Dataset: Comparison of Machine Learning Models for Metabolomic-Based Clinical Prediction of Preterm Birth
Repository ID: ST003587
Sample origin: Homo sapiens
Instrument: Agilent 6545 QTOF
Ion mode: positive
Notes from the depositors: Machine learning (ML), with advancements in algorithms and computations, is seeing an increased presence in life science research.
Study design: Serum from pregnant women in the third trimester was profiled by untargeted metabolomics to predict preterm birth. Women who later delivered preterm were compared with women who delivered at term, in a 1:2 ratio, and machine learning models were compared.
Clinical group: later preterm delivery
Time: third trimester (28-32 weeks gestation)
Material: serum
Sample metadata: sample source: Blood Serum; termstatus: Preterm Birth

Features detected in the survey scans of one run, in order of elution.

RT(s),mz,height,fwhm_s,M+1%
290,197.078,1.6e3,4,-
290,949.548,6.8e2,16,70
290,902.021,5.0e2,13,117
290,123.081,1.4e3,5,-
290,580.345,9.2e2,4,46
290,95.086,9.1e2,4,-
290,144.549,5.9e2,2,-
290,203.065,5.8e2,6,-
290,917.526,5.5e2,16,-
290,272.185,5.4e2,3,-
290,213.043,5.4e2,3,-
290,613.339,1.3e3,3,36
290,215.125,1.1e3,5,-
290,895.014,9.9e2,12,-
290,219.060,8.1e2,3,-
290,733.423,7.1e2,21,-
290,483.776,6.8e2,13,-
290,311.078,4.9e2,2,-
291,421.239,3.7e3,6,16
291,224.126,2.3e3,3,-
291,318.164,1.4e3,3,-
291,886.010,1.1e3,10,111
291,594.844,1.0e3,15,-
291,233.114,9.5e2,6,-
291,184.133,8.2e2,3,-
291,127.538,6.4e2,3,-
291,894.013,5.9e2,14,91
291,263.125,5.0e2,6,-
291,297.180,1.9e3,3,-
291,538.808,1.4e3,16,29
291,950.548,9.3e2,12,83
291,273.130,9.2e2,4,-
291,202.143,7.0e2,3,-
291,893.017,5.8e2,15,-
291,846.989,5.0e2,13,-
291,151.074,5.0e2,4,-
291,247.054,1.8e3,5,-
291,172.133,8.8e2,8,-
291,754.438,6.5e2,11,-
291,997.077,6.3e2,12,-
291,109.101,5.7e2,13,-
292,941.544,1.1e3,12,83
292,141.536,8.4e2,4,-
292,837.483,6.7e2,18,-
292,698.904,5.6e2,14,-
292,201.112,9.6e2,4,-
292,212.125,7.7e2,7,-
292,951.551,5.9e2,12,-
292,124.534,5.6e2,3,-
292,207.099,3.0e3,4,-
292,957.571,1.6e3,18,59
292,317.155,1.1e3,9,-
292,98.044,9.1e2,3,-
292,998.080,6.5e2,12,63
292,271.060,6.3e2,2,-
292,98.975,6.0e2,3,-
292,355.210,5.7e2,4,-
293,352.164,1.6e3,3,-
293,753.937,7.2e2,12,-
293,846.505,2.3e3,18,49
293,372.224,9.0e2,3,-
293,483.274,1.2e3,12,-
293,945.564,1.1e3,17,-
293,997.579,9.3e2,12,-
293,893.517,6.7e2,20,-
293,527.817,5.1e2,15,-
294,315.138,7.4e2,4,-
294,837.985,5.8e2,20,-
294,844.490,5.4e2,29,-
294,649.877,1.6e3,14,-
294,140.106,7.9e2,3,-
294,703.413,7.5e2,12,-
294,461.292,7.2e2,12,-
294,809.471,6.8e2,13,-
294,162.089,5.7e2,3,-
294,539.311,1.1e3,14,-
294,899.532,8.8e2,13,-
295,483.286,9.2e2,3,-
295,167.106,8.6e2,6,-
295,182.087,7.3e2,10,-
295,809.972,6.7e2,10,84
295,865.505,5.8e2,13,-
295,516.826,5.7e2,15,79
295,650.380,1.2e3,15,-
295,948.549,5.7e2,15,89
296,594.343,1.6e3,16,-
296,182.190,1.1e3,3,-
296,268.152,7.2e2,4,-
296,900.528,6.0e2,26,-
296,297.093,5.1e2,4,-
296,199.094,2.1e3,3,-
296,657.377,6.6e2,6,50
297,217.154,2.0e3,4,-
297,340.177,1.4e3,3,31
297,383.195,6.5e2,4,-
297,572.359,5.5e2,16,-
297,345.187,5.3e2,8,-
297,178.086,1.0e3,4,-
297,159.092,5.6e2,3,-
297,601.350,5.1e2,15,-
297,123.091,4.9e2,12,-
297,109.064,2.0e3,4,-
297,132.080,7.4e2,3,-
297,865.005,6.1e2,12,63
297,650.879,4.9e2,18,-
298,124.534,7.6e2,3,-
298,435.218,6.3e2,6,-
298,169.086,1.6e3,4,-
298,140.596,9.1e2,3,-
298,238.143,8.3e2,3,-
298,183.101,7.9e2,3,-
298,121.088,7.4e2,4,-
298,208.132,5.0e2,4,-
299,920.538,6.5e2,15,67
299,705.412,1.5e3,15,-
299,210.110,8.0e2,4,-
299,465.266,2.1e3,6,-
299,636.371,6.0e2,20,-
300,213.146,1.3e3,3,-
300,165.089,9.2e2,8,-
300,761.447,1.4e3,15,51
300,705.912,1.1e3,15,56
300,976.572,5.0e2,12,-
300,211.131,5.9e2,6,-
301,231.122,1.4e3,4,-
301,281.098,1.2e3,4,-
301,816.480,1.5e3,14,87
301,164.557,9.9e2,3,-
301,175.073,9.8e2,3,-
301,814.480,5.6e2,16,-
301,207.099,2.7e3,6,13
302,213.110,9.8e2,5,-
302,372.224,5.9e2,3,-
302,691.412,5.6e2,20,-
302,712.419,5.0e2,19,-
302,362.189,1.3e3,4,26
302,760.945,1.4e3,15,-
302,188.127,6.6e2,3,-
302,109.100,5.1e2,3,-
303,171.101,8.6e2,8,-
303,125.096,8.2e2,3,-
303,167.038,6.2e2,3,-
303,125.541,9.0e2,7,-
303,153.091,1.9e3,4,-
303,181.083,1.5e3,3,-
303,114.092,1.1e3,4,-
303,858.504,5.0e2,24,-
304,872.013,1.1e3,12,124
304,817.482,8.0e2,15,-
304,361.182,1.2e3,8,-
304,158.063,5.8e2,4,-
304,219.099,2.2e3,3,-
304,928.048,1.1e3,13,74
305,401.177,1.1e3,7,-
305,244.108,5.7e2,3,-
305,199.094,2.8e3,4,-
305,201.112,6.8e2,3,-
305,873.015,6.7e2,15,-
305,219.122,5.2e2,3,-
306,177.088,2.0e3,3,-
306,392.232,1.2e3,8,-
306,149.552,7.7e2,4,-
306,263.086,7.4e2,4,-
306,272.154,6.5e2,6,-
306,879.019,6.0e2,11,-
306,252.054,5.6e2,3,-
306,768.452,5.2e2,18,-
306,509.291,1.1e3,6,27
306,317.155,7.5e2,3,-
306,984.581,5.5e2,18,-
306,251.185,2.2e3,6,-
306,279.083,1.2e3,3,-
306,927.547,1.2e3,14,-
306,983.080,1.0e3,12,106
306,359.166,8.0e2,4,-
306,281.174,6.1e2,3,-
306,823.485,5.3e2,12,-
307,145.070,1.2e3,5,-
307,167.594,5.1e2,4,-
307,150.089,2.1e3,6,-
307,335.136,1.6e3,5,-
307,212.059,1.5e3,6,-
307,104.044,1.2e3,6,-
307,189.089,2.9e3,3,9
307,124.557,2.5e3,7,-
307,879.520,5.7e2,16,-
308,213.146,1.6e3,4,-
308,384.203,9.2e2,3,33
308,167.106,7.1e2,5,-
308,232.985,2.2e3,6,-
308,984.083,6.9e2,13,-
309,267.994,8.5e2,6,-
309,261.070,5.2e2,4,-
309,228.121,5.0e2,3,-
309,167.070,5.7e2,4,-
309,233.114,5.1e2,9,-
309,483.293,6.2e2,4,-
310,109.101,6.4e2,4,-
310,253.140,1.3e3,21,-
310,157.133,1.4e3,3,-
311,247.093,1.8e3,3,-
311,313.125,6.3e2,4,-
312,287.146,1.1e3,14,-
312,163.549,6.7e2,4,-
312,249.109,1.6e3,7,-
312,240.120,2.0e3,4,-
312,131.085,8.4e2,3,-
313,164.104,3.1e3,3,12
313,406.215,8.5e2,4,-
313,224.126,5.5e2,4,-
313,267.156,1.9e3,3,-
313,188.083,9.6e2,4,-
313,135.044,1.3e3,4,-
313,107.513,1.0e3,4,-
313,553.317,7.0e2,5,-
314,263.125,1.7e3,4,-
314,405.208,1.1e3,8,-
314,194.117,1.5e3,3,-
315,291.111,2.8e3,10,-
315,217.106,1.5e3,4,-
315,241.099,5.3e2,3,-
315,312.144,5.3e2,5,-
315,255.120,2.6e3,4,14
316,123.057,2.0e3,9,-
316,252.128,1.3e3,9,-
316,403.192,1.1e3,3,-
316,135.080,7.7e2,4,-
316,283.114,3.3e3,4,13
316,207.158,2.2e3,11,-
316,205.083,2.1e3,5,-
316,266.174,5.5e2,4,-
316,130.122,2.9e3,3,-
317,191.067,6.6e2,4,-
317,428.229,6.4e2,3,-
317,208.130,6.5e2,7,-
317,155.107,6.1e2,5,-
317,497.308,5.1e2,6,-
318,996.587,5.6e2,16,-
318,295.151,2.4e3,10,16
318,321.130,1.9e3,11,-
318,386.240,6.5e2,5,-
318,227.088,1.4e3,4,-
318,383.203,7.7e2,5,-
318,353.120,1.5e3,3,-
319,429.171,1.2e3,5,-
319,239.126,1.7e3,4,-
319,327.140,1.1e3,5,-
319,449.233,9.2e2,8,-
320,238.141,6.9e2,4,-
320,223.093,2.9e3,8,13
320,450.241,5.7e2,3,-
321,479.281,3.4e3,7,22
321,245.114,1.7e3,5,-
321,231.022,1.0e3,3,-
321,186.149,9.3e2,4,-
321,265.103,9.2e2,6,-
321,200.128,5.4e2,3,-
322,268.159,5.6e2,4,-
322,163.073,6.5e2,3,-
323,293.135,1.2e3,9,-
323,243.119,1.3e3,4,-
323,209.048,1.7e3,11,-
323,250.074,5.4e2,8,-
324,447.218,1.3e3,3,-
324,167.038,9.0e2,9,-
324,331.170,5.7e2,17,-
324,208.169,5.2e2,2,-
324,153.091,1.7e3,11,-
324,197.117,1.2e3,4,-
324,277.140,9.6e2,8,-
325,241.140,5.4e2,8,-
325,213.120,7.6e2,3,-
326,619.750,3.3e3,3,61
326,197.078,2.6e3,3,-
326,630.740,1.5e3,4,62
326,641.731,6.5e2,3,66
326,369.151,5.9e2,4,-
326,638.724,3.7e3,3,55
326,112.084,8.9e2,10,-
326,127.539,8.2e2,3,-
326,208.064,6.3e2,10,-
326,219.060,6.1e2,4,-
326,652.722,5.1e2,3,52
326,183.101,6.4e2,4,-
326,213.043,5.5e2,3,-
326,657.697,5.0e2,4,-
327,649.713,5.7e2,3,71
327,163.133,2.6e3,3,-
327,523.307,2.0e3,7,27
327,107.070,6.1e2,3,-
327,209.114,3.7e3,5,11
327,247.087,9.7e2,2,-
328,221.078,2.2e3,5,-
328,493.260,7.6e2,7,-
328,355.135,5.1e2,15,-
328,359.007,1.2e3,3,-
328,494.266,4.9e2,2,-
329,223.169,1.9e3,4,16
329,241.203,1.8e3,4,30
329,283.114,1.2e3,5,-
329,123.080,2.5e3,4,-
329,279.119,1.8e3,8,-
329,391.034,6.8e2,3,-
330,235.094,1.1e3,7,-
330,109.064,7.4e2,5,-
330,287.146,5.2e2,8,-
330,213.049,1.3e3,4,-
330,199.080,8.2e2,4,-
330,249.145,5.1e2,2,-
330,125.096,2.1e3,4,-
330,180.033,2.0e3,4,-
330,135.048,1.2e3,4,-
330,107.086,6.2e2,4,-
330,430.127,6.1e2,3,-
330,335.143,5.1e2,3,-
331,139.006,3.3e3,4,-
331,273.168,2.8e3,3,12
331,125.541,2.6e3,5,-
331,284.057,2.1e3,3,-
331,603.267,1.8e3,2,27
331,253.104,1.6e3,6,-
331,309.166,1.0e3,10,-
331,403.169,9.5e2,3,-
331,431.134,8.7e2,3,-
331,302.137,7.6e2,2,-
331,625.248,6.2e2,2,-
331,251.088,5.2e2,5,-
331,268.084,2.1e3,4,-
331,283.049,1.4e3,4,-
331,437.144,9.7e2,3,-
331,160.057,8.3e2,5,-
331,459.126,6.8e2,3,-
331,155.060,6.8e2,3,-
331,143.107,5.8e2,4,-
331,227.125,3.0e3,4,11
331,309.130,1.6e3,5,-
331,491.245,9.6e2,3,-
331,465.205,6.5e2,3,-
332,567.333,1.4e3,6,24
332,230.098,9.4e2,2,-
332,459.188,5.9e2,3,-
332,136.046,4.9e2,3,-
332,215.127,2.5e3,4,-
332,233.138,1.5e3,3,-
333,156.559,1.3e3,3,-
333,277.102,1.3e3,5,-
333,345.187,7.2e2,10,-
333,537.286,5.2e2,6,-
333,375.197,7.2e2,8,-
334,271.151,2.7e3,11,-
334,335.118,1.5e3,3,29
334,178.086,7.4e2,4,-
334,176.104,5.2e2,4,-
334,267.120,2.0e3,12,-
335,160.991,3.3e3,4,-
335,202.017,2.0e3,4,-
335,241.104,1.6e3,4,-
335,259.141,6.5e2,6,-
335,101.059,6.1e2,7,-
335,241.068,2.9e3,3,-
335,208.034,1.2e3,4,-
335,329.155,1.1e3,11,-
335,217.989,8.3e2,4,-
335,241.140,5.7e2,6,-
335,198.148,5.6e2,5,-
335,262.986,5.2e2,4,-
335,206.115,7.0e2,3,-
336,450.274,1.1e3,9,-
336,563.198,9.5e2,4,-
336,197.115,1.2e3,5,-
336,231.169,8.1e2,3,-
336,565.195,5.1e2,5,-
336,331.151,5.9e2,4,-
337,281.098,1.5e3,7,-
337,285.166,2.4e3,3,13
337,312.149,8.5e2,12,-
337,209.079,5.0e2,13,-
338,238.141,2.0e3,3,-
338,271.114,8.9e2,5,-
338,535.270,7.2e2,3,-
338,161.064,5.6e2,3,-
338,131.001,1.7e3,4,-
338,210.101,1.3e3,3,25
338,109.101,1.1e3,5,-
338,99.080,9.1e2,4,-
338,611.359,7.9e2,7,-
338,191.127,6.8e2,3,-
338,319.150,5.7e2,4,-
338,275.079,1.9e3,4,-
338,135.554,1.9e3,4,-
338,213.110,1.9e3,5,-
338,217.081,1.8e3,4,-
338,155.107,5.5e2,8,-
339,265.140,1.3e3,8,-
339,307.150,1.2e3,7,-
339,292.070,9.6e2,4,-
339,208.130,9.3e2,9,-
339,126.549,7.6e2,4,-
339,172.028,7.2e2,4,-
339,188.000,5.7e2,4,-
